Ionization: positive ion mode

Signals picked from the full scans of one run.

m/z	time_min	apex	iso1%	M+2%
741.818	17.67	6.5e1	-	-
1142.618	17.67	3.7e1	-	-
703.820	17.67	3.0e1	-	-
1421.639	17.67	2.5e1	-	-
1586.523	17.67	1.6e1	-	-
945.743	17.68	6.0e1	-	-
1006.670	17.68	5.5e1	-	-
938.679	17.68	5.0e1	-	-
744.653	17.68	4.7e1	-	-
625.599	17.68	3.5e1	-	-
521.435	17.68	2.4e1	-	-
294.922	17.68	2.4e1	-	-
692.630	17.69	7.3e1	-	-
945.753	17.69	6.0e1	-	-
605.852	17.69	5.9e1	-	-
537.877	17.69	5.5e1	-	-
587.474	17.69	4.4e1	-	-
1314.640	17.69	4.4e1	-	-
1382.578	17.69	2.7e1	-	-
1450.558	17.69	2.6e1	-	-
749.659	17.69	2.4e1	-	-
582.824	17.69	1.7e1	-	-
568.537	17.70	7.4e1	-	-
877.773	17.70	4.7e1	-	-
549.465	17.70	3.5e1	-	-
446.863	17.70	2.3e1	-	-
1039.630	17.70	1.9e1	-	-
1178.668	17.71	6.4e1	-	-
401.915	17.71	6.1e1	-	-
589.496	17.71	6.1e1	-	-
637.577	17.71	6.0e1	-	-
741.800	17.71	6.0e1	-	-
656.557	17.71	5.1e1	-	-
1210.599	17.71	3.9e1	-	-
1149.690	17.71	3.2e1	-	-
734.721	17.72	7.0e1	-	-
688.612	17.72	6.6e1	-	-
683.577	17.72	4.5e1	-	-
748.627	17.72	4.0e1	-	-
598.478	17.72	2.6e1	-	-
518.427	17.72	2.4e1	-	-
673.830	17.72	5.9e1	-	-
603.498	17.72	5.3e1	-	-
649.594	17.72	5.2e1	-	-
609.571	17.72	4.9e1	-	-
699.592	17.72	2.9e1	-	-
766.661	17.72	2.6e1	-	-
1008.701	17.72	2.5e1	-	-
624.581	17.73	7.1e1	-	-
672.578	17.73	6.6e1	60	-
536.476	17.73	4.9e1	-	-
614.510	17.73	4.2e1	-	-
431.898	17.73	3.6e1	-	-
530.796	17.73	3.1e1	-	-
693.521	17.73	2.5e1	-	-
796.690	17.73	2.3e1	-	-
545.448	17.73	2.3e1	-	-
674.590	17.74	6.3e1	-	-
870.702	17.74	6.2e1	-	-
668.569	17.74	5.6e1	-	-
716.625	17.74	5.2e1	-	-
677.589	17.74	5.0e1	-	-
710.611	17.74	4.6e1	-	-
601.487	17.74	4.5e1	-	-
577.497	17.74	4.3e1	-	-
585.467	17.74	3.7e1	-	-
1074.642	17.74	3.6e1	-	-
556.540	17.74	3.3e1	-	-
510.460	17.74	3.1e1	-	-
533.424	17.74	2.3e1	-	-
508.906	17.74	1.3e1	-	-
590.510	17.75	7.4e1	-	-
623.578	17.75	6.0e1	-	-
633.551	17.75	5.7e1	-	-
698.601	17.75	4.7e1	-	-
714.618	17.75	4.4e1	-	-
611.587	17.75	3.4e1	-	-
413.243	17.75	3.2e1	-	-
733.602	17.75	2.5e1	-	-
578.511	17.76	7.8e1	-	-
582.547	17.76	7.6e1	-	-
688.594	17.76	6.7e1	-	-
538.488	17.76	6.5e1	-	-
526.493	17.76	4.5e1	-	-
615.503	17.76	4.3e1	-	-
684.579	17.76	4.2e1	-	-
667.600	17.76	3.8e1	-	-
671.559	17.76	3.7e1	-	-
559.447	17.76	3.3e1	-	-
338.327	17.76	2.7e1	-	-
494.425	17.76	2.5e1	-	-
686.578	17.77	6.1e1	-	-
588.491	17.77	6.1e1	-	-
540.509	17.77	5.9e1	-	-
679.587	17.77	5.3e1	-	-
273.158	17.77	3.7e1	-	-
641.520	17.77	3.7e1	-	-
689.624	17.77	3.2e1	-	-
545.434	17.77	2.5e1	-	-
939.680	17.77	1.5e1	-	-
469.894	17.78	7.6e1	-	-
690.616	17.78	7.3e1	-	-
616.524	17.78	6.7e1	-	-
658.562	17.78	6.2e1	-	-
647.554	17.78	6.0e1	-	-
562.490	17.78	5.8e1	-	-
581.533	17.78	5.7e1	-	-
643.530	17.78	5.3e1	-	-
575.492	17.78	5.3e1	-	-
560.478	17.78	4.8e1	-	-
551.483	17.78	4.5e1	-	-
657.540	17.78	4.2e1	-	-
522.451	17.78	3.9e1	-	-
639.507	17.78	3.2e1	-	-
922.447	17.78	1.7e1	-	-
676.604	17.78	7.9e1	-	-
630.536	17.78	6.7e1	-	-
554.513	17.78	6.1e1	-	-
659.564	17.78	5.3e1	-	-
565.495	17.78	5.2e1	-	-
548.471	17.78	5.2e1	-	-
567.529	17.78	4.8e1	-	-
326.866	17.78	2.1e1	-	-
619.536	17.79	7.3e1	-	-
661.574	17.79	6.3e1	-	-
538.498	17.79	5.6e1	-	-
588.502	17.79	5.5e1	-	-
591.514	17.79	5.4e1	-	-
703.627	17.79	3.4e1	-	-
229.135	17.79	2.8e1	-	-
711.575	17.79	2.4e1	-	-
527.808	17.81	7.1e1	-	-
100.015	17.82	5.6e1	-	-
190.975	17.82	5.2e1	-	-
117.964	17.83	5.8e1	-	-
225.896	17.83	3.8e1	-	-
399.784	17.83	3.1e1	-	-
358.790	17.83	5.9e1	-	-
124.961	17.83	2.9e1	-	-
178.986	17.83	2.9e1	-	-
178.990	17.84	3.3e1	-	-
130.009	17.84	2.8e1	-	-
508.692	17.84	1.8e1	-	-
165.983	17.87	7.4e1	-	-
254.905	17.88	8.0e1	-	-
239.881	17.88	7.7e1	-	-
274.850	17.88	6.6e1	-	-
425.731	17.88	5.5e1	-	-
144.978	17.88	2.2e1	-	-
339.800	17.88	1.9e1	-	-
174.956	17.89	3.2e1	-	-
172.955	17.89	7.0e1	-	-
131.932	17.89	5.0e1	-	-
133.930	17.89	2.1e1	-	-
102.015	17.91	2.4e1	-	-
129.955	17.91	2.1e1	-	-
359.787	17.91	1.8e1	-	-
270.876	17.92	5.2e1	-	-
117.940	17.92	2.9e1	-	-
149.957	17.93	5.2e1	-	-
110.523	17.93	3.6e1	-	-
304.883	17.93	3.6e1	-	-
143.965	17.93	3.4e1	-	-
180.985	17.93	1.8e1	-	-
294.851	17.93	1.3e1	-	-
508.653	17.93	1.2e1	-	-
171.992	17.94	7.1e1	-	-
109.028	17.94	1.6e1	-	-
408.763	17.94	5.1e1	-	-
145.935	17.94	5.0e1	-	-
287.872	17.94	4.6e1	-	-
453.751	17.94	4.2e1	-	-
363.776	17.94	4.1e1	-	-
271.876	17.94	2.4e1	-	-
169.977	17.95	6.1e1	-	-
246.854	17.95	5.7e1	-	-
318.785	17.95	1.6e1	-	-
147.969	17.97	6.9e1	-	-
139.968	17.97	5.7e1	-	-
210.918	17.97	2.7e1	-	-
153.005	17.97	1.7e1	-	-
112.021	17.98	2.8e1	-	-
109.024	17.98	1.7e1	-	-
576.616	17.98	1.4e1	-	-
185.914	17.99	2.1e1	-	-
122.970	17.99	1.4e1	-	-
138.972	17.99	1.2e1	-	-
206.423	18.00	1.6e1	-	-
144.986	18.00	3.8e1	-	-
305.856	18.00	3.7e1	-	-
125.473	18.00	1.7e1	-	-
112.964	18.01	5.9e1	-	-
127.456	18.01	1.8e1	-	-
103.959	18.01	1.2e1	-	-
455.740	18.02	2.5e1	-	-
223.906	18.02	2.3e1	-	-
412.736	18.02	2.0e1	-	-
159.968	18.03	6.1e1	-	-
334.854	18.04	5.5e1	-	-
287.877	18.04	5.4e1	-	-
